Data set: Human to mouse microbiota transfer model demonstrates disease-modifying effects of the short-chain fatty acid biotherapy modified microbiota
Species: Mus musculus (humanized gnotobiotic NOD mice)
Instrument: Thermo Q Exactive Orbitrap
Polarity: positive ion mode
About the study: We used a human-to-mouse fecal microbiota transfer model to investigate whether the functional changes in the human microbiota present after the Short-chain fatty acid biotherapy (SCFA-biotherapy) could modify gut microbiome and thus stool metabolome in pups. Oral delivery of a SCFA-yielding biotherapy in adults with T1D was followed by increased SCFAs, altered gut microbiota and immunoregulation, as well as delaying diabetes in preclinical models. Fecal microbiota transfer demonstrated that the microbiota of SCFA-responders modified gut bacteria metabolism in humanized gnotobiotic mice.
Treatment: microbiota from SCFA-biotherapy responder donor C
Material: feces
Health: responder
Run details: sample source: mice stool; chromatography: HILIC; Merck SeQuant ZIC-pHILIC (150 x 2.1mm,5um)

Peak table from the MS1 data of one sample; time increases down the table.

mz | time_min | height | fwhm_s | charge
375.2029 | 10.50 | 2.0e6 | 15 | -
141.0476 | 10.50 | 1.8e6 | 5 | -
401.1676 | 10.50 | 1.4e6 | 27 | -
154.0856 | 10.50 | 9.7e5 | 17 | -
133.1000 | 10.50 | 9.5e5 | 16 | -
324.1925 | 10.50 | 9.1e5 | 14 | -
341.1710 | 10.51 | 2.3e6 | 15 | -
92.1103 | 10.51 | 2.2e6 | 14 | -
281.1499 | 10.51 | 1.7e6 | 15 | -
769.1610 | 10.51 | 1.4e6 | 18 | -
452.2134 | 10.51 | 1.2e6 | 13 | -
290.1717 | 10.51 | 1.2e6 | 14 | -
228.1794 | 10.51 | 1.1e6 | 27 | -
551.1594 | 10.53 | 2.6e6 | 16 | 1
132.0658 | 10.53 | 1.7e6 | 32 | -
388.1480 | 10.53 | 1.4e6 | 15 | -
236.1033 | 10.54 | 2.3e6 | 18 | -
370.1617 | 10.54 | 2.2e6 | 20 | -
326.1834 | 10.54 | 1.9e6 | 11 | -
529.1770 | 10.54 | 1.8e6 | 21 | -
203.0556 | 10.54 | 1.8e6 | 15 | -
240.0982 | 10.54 | 1.7e6 | 32 | -
165.1026 | 10.54 | 1.7e6 | 16 | -
344.1464 | 10.54 | 1.5e6 | 11 | -
391.1859 | 10.54 | 1.1e6 | 11 | -
180.0660 | 10.54 | 1.1e6 | 39 | -
367.1489 | 10.54 | 9.3e5 | 15 | -
367.1701 | 10.56 | 2.8e6 | 15 | -
801.1867 | 10.56 | 1.5e6 | 24 | -
189.1240 | 10.56 | 1.3e6 | 18 | -
169.0693 | 10.56 | 1.3e6 | 20 | -
250.0327 | 10.56 | 1.2e6 | 11 | -
142.0865 | 10.56 | 1.2e6 | 15 | -
131.0455 | 10.56 | 1.1e6 | 12 | -
335.1807 | 10.56 | 1.1e6 | 11 | -
145.0498 | 10.56 | 1.0e6 | 39 | -
264.0974 | 10.56 | 1.0e6 | 13 | -
256.1293 | 10.57 | 3.9e6 | 15 | -
226.0695 | 10.57 | 3.3e6 | 34 | -
456.2080 | 10.57 | 2.4e6 | 11 | -
320.1339 | 10.57 | 1.4e6 | 25 | -
141.1138 | 10.57 | 1.3e6 | 113 | -
374.2166 | 10.57 | 1.1e6 | 12 | -
352.1515 | 10.57 | 1.1e6 | 20 | -
440.2133 | 10.57 | 1.0e6 | 25 | -
483.2492 | 10.57 | 1.0e6 | 28 | -
382.1983 | 10.57 | 9.2e5 | 15 | -
359.1576 | 10.59 | 2.1e6 | 10 | -
314.1370 | 10.59 | 1.6e6 | 11 | -
325.1135 | 10.59 | 1.2e6 | 12 | -
410.1671 | 10.59 | 1.1e6 | 19 | -
325.1756 | 10.60 | 3.0e6 | 15 | -
437.2404 | 10.60 | 1.9e6 | 14 | -
341.1837 | 10.60 | 1.4e6 | 26 | -
322.1405 | 10.60 | 1.4e6 | 27 | -
156.0769 | 10.62 | 4.0e6 | 16 | -
556.1666 | 10.62 | 1.6e6 | 36 | -
170.0929 | 10.62 | 1.3e6 | 17 | -
229.0542 | 10.62 | 1.2e6 | 12 | -
310.1498 | 10.62 | 1.2e6 | 30 | -
146.0814 | 10.63 | 4.5e6 | 18 | -
268.1179 | 10.63 | 3.7e6 | 37 | -
142.0633 | 10.63 | 2.7e6 | 12 | -
243.1345 | 10.63 | 2.3e6 | 25 | -
378.1769 | 10.63 | 2.3e6 | 66 | -
355.2229 | 10.63 | 2.3e6 | 10 | -
368.1338 | 10.63 | 1.9e6 | 23 | -
223.1083 | 10.63 | 1.7e6 | 35 | -
344.1653 | 10.63 | 1.3e6 | 50 | -
397.1612 | 10.63 | 1.2e6 | 71 | -
209.0922 | 10.63 | 1.1e6 | 24 | -
390.1768 | 10.63 | 1.0e6 | 15 | -
141.0462 | 10.65 | 2.4e6 | 6 | -
348.1765 | 10.65 | 1.2e6 | 17 | -
256.1408 | 10.66 | 2.6e6 | 25 | -
231.0977 | 10.66 | 2.3e6 | 20 | -
141.0548 | 10.66 | 2.1e6 | 19 | -
266.1135 | 10.66 | 1.7e6 | 27 | -
143.0707 | 10.66 | 1.5e6 | 16 | -
420.1618 | 10.66 | 1.2e6 | 13 | -
95.0604 | 10.66 | 1.2e6 | 26 | -
318.1182 | 10.66 | 1.1e6 | 84 | -
297.1086 | 10.66 | 1.0e6 | 24 | -
372.0752 | 10.66 | 9.6e5 | 14 | -
141.0846 | 10.68 | 2.4e6 | 12 | -
211.1181 | 10.68 | 2.3e6 | 15 | -
233.1004 | 10.68 | 2.2e6 | 16 | -
349.1105 | 10.68 | 2.1e6 | 15 | -
246.1453 | 10.68 | 2.0e6 | 18 | -
220.0830 | 10.68 | 1.5e6 | 31 | -
354.1662 | 10.68 | 1.5e6 | 18 | -
160.0802 | 10.68 | 1.4e6 | 15 | -
206.0664 | 10.69 | 3.1e6 | 16 | -
147.0655 | 10.69 | 2.0e6 | 31 | -
194.1032 | 10.69 | 1.6e6 | 24 | -
392.1559 | 10.69 | 1.4e6 | 28 | -
192.0664 | 10.69 | 1.4e6 | 21 | -
175.1083 | 10.69 | 1.2e6 | 25 | -
277.0924 | 10.69 | 1.1e6 | 15 | -
129.0549 | 10.69 | 9.7e5 | 23 | -
